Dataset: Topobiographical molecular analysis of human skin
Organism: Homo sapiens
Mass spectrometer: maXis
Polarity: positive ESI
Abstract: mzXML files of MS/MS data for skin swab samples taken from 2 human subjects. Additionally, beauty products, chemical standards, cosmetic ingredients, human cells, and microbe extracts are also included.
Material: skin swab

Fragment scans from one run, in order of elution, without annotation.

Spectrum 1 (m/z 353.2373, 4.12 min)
+++ (above 30% of base peak): 351.215
++ (5-30%): 121.064,135.115,149.129,168.036,175.130,176.121,202.125,247.095,267.154,284.055,306.185,318.145,342.129

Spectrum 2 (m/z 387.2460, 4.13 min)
+++ (above 30% of base peak): 107.081,125.096,141.089,171.103,189.115,206.087,208.053,209.121,219.093,229.141,351.213,369.223,385.222,385.254

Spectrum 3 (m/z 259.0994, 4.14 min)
+++ (above 30% of base peak): 106.037,106.083,117.003,140.057,162.001,164.083,199.171,203.064,207.139,224.107,237.125,242.077,257.175,257.245

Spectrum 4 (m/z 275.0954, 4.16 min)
+++ (above 30% of base peak): 105.070,107.082,125.100,133.014,143.073,169.066,189.085,214.123,225.132,230.051,231.138,237.097,259.194,263.085

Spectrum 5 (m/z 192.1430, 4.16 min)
+++ (above 30% of base peak): 119.048
++ (5-30%): 91.052,105.033,112.037,120.055,123.040,145.066,164.050,167.976,169.825,170.092,172.021,173.047,173.139

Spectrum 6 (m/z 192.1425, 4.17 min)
+++ (above 30% of base peak): 119.048
++ (5-30%): 91.060,112.991,120.058,123.081,129.126,132.070,134.045,155.043,159.077,162.087,163.074,169.970,180.069

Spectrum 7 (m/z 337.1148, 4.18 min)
+++ (above 30% of base peak): 335.220,335.271
++ (5-30%): 107.048,124.075,137.138,149.063,150.097,159.047,175.072,226.114,231.879,233.997,256.255,335.093

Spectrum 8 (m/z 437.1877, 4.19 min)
+++ (above 30% of base peak): 377.152,378.161,435.271
++ (5-30%): 91.054,115.075,151.112,208.072,224.095,225.153,277.188,319.114,325.672,352.660,397.234

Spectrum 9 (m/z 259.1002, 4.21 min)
+++ (above 30% of base peak): 95.090,105.034,106.040,121.105,137.062,140.026,145.090,164.080,187.116,189.058,200.075,210.068,225.154,237.055

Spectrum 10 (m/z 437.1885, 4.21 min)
+++ (above 30% of base peak): 317.143,377.157,435.233,435.265
++ (5-30%): 108.093,117.074,119.088,122.046,122.112,217.088,235.127,277.172,294.156,416.241

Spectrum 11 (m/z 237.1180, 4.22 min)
+++ (above 30% of base peak): 105.033,163.076
++ (5-30%): 106.034,115.075,116.076,126.973,131.051,157.020,164.079,189.115,199.061,209.069,211.063,225.872

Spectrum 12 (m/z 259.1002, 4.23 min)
+++ (above 30% of base peak): 109.101,117.092,145.126,161.064,164.083,178.055,194.171,212.079,222.102,230.102,236.097,240.190,245.102,257.249

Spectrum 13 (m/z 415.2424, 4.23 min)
+++ (above 30% of base peak): 125.096,171.102,189.112,227.128,228.132,261.109,397.220
++ (5-30%): 105.068,126.104,143.104,245.137,259.096,381.258,398.226

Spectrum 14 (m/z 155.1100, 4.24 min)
+++ (above 30% of base peak): 109.102
++ (5-30%): 95.049,95.086,107.087,110.104,113.056,119.087,137.095,138.098
+ (below 5%): 91.059,100.047,109.064,137.058,153.093

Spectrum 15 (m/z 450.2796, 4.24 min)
+++ (above 30% of base peak): 227.127,245.138,415.232
++ (5-30%): 107.058,107.085,108.093,125.095,171.101,189.111,228.134,246.142,397.217,416.232,417.235

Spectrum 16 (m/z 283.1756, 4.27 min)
+++ (above 30% of base peak): 107.050
++ (5-30%): 108.053,133.066,147.080,189.127,190.128
+ (below 5%): 97.101,121.065,122.065,131.106,163.113,209.098,247.174,265.157

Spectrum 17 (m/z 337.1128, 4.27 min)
+++ (above 30% of base peak): 335.178,335.215
++ (5-30%): 125.096,133.069,133.103,145.056,245.070,251.065,258.101,261.167,291.201,301.178,301.217,309.058

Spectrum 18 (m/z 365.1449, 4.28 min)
+++ (above 30% of base peak): 128.981,135.081,155.090,179.105,180.109,191.141,199.086,204.077,242.186,243.096,277.115,329.230,339.125,363.179

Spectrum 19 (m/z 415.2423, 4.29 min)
+++ (above 30% of base peak): 125.098,171.101,189.111,227.128,397.222
++ (5-30%): 97.102,105.070,143.113,172.107,227.063,228.128,245.139,261.110,398.221

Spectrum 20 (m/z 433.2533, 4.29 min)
+++ (above 30% of base peak): 227.128,245.139,415.232
++ (5-30%): 125.096,171.102,189.111,228.131,246.143,397.221,398.225,416.237
+ (below 5%): 107.084,417.239,433.255

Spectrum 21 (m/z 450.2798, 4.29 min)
+++ (above 30% of base peak): 227.127,245.138,397.220,415.233
++ (5-30%): 97.101,125.097,228.129,246.141,398.222,416.236,417.237
+ (below 5%): 153.022,171.099,209.045

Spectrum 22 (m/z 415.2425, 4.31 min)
+++ (above 30% of base peak): 171.102,189.113,227.128,228.131,397.220
++ (5-30%): 121.103,125.095,141.087,211.133,245.139,261.105,361.235,377.262,413.261

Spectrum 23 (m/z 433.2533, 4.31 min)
+++ (above 30% of base peak): 227.128,245.139,397.222,415.232
++ (5-30%): 97.103,143.105,171.102,189.111,228.133,246.144,398.227,416.238,417.240,433.255

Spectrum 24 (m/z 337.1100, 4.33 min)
+++ (above 30% of base peak): 150.072,159.104,169.113,180.072,183.097,195.142,211.094,235.090,264.108,270.702,300.064,301.064,335.185,335.215

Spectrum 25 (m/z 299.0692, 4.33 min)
+++ (above 30% of base peak): 107.049
++ (5-30%): 108.052,209.013,209.127,213.142,228.998,244.129,248.987,249.128,257.073,257.248,281.050,282.043,297.271

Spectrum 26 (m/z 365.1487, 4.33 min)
+++ (above 30% of base peak): 107.047,114.067,119.088,120.086,189.088,189.111,204.073,235.051,282.095,292.194,331.181,357.655,362.155,363.209

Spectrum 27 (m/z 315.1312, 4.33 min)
+++ (above 30% of base peak): 105.032,107.050,149.059
++ (5-30%): 108.050,115.001,133.067,150.062,151.110,185.114,197.127,237.103,238.142,253.177,275.202

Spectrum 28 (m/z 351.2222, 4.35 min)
+++ (above 30% of base peak): 107.086,121.066,121.103,137.050,151.104,211.133,247.089,249.046,267.932,309.198,311.110,312.050,349.162,349.196

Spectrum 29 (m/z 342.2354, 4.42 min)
+++ (above 30% of base peak): 105.033,163.075
++ (5-30%): 123.081,155.106,164.079,165.126,171.100,189.111,222.185,249.185,250.179,268.191,296.222,324.213

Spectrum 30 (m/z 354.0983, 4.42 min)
+++ (above 30% of base peak): 127.080,131.085,151.109,153.086,163.114,168.079,181.077,182.087,195.134,205.013,237.134,291.112,351.211,352.217
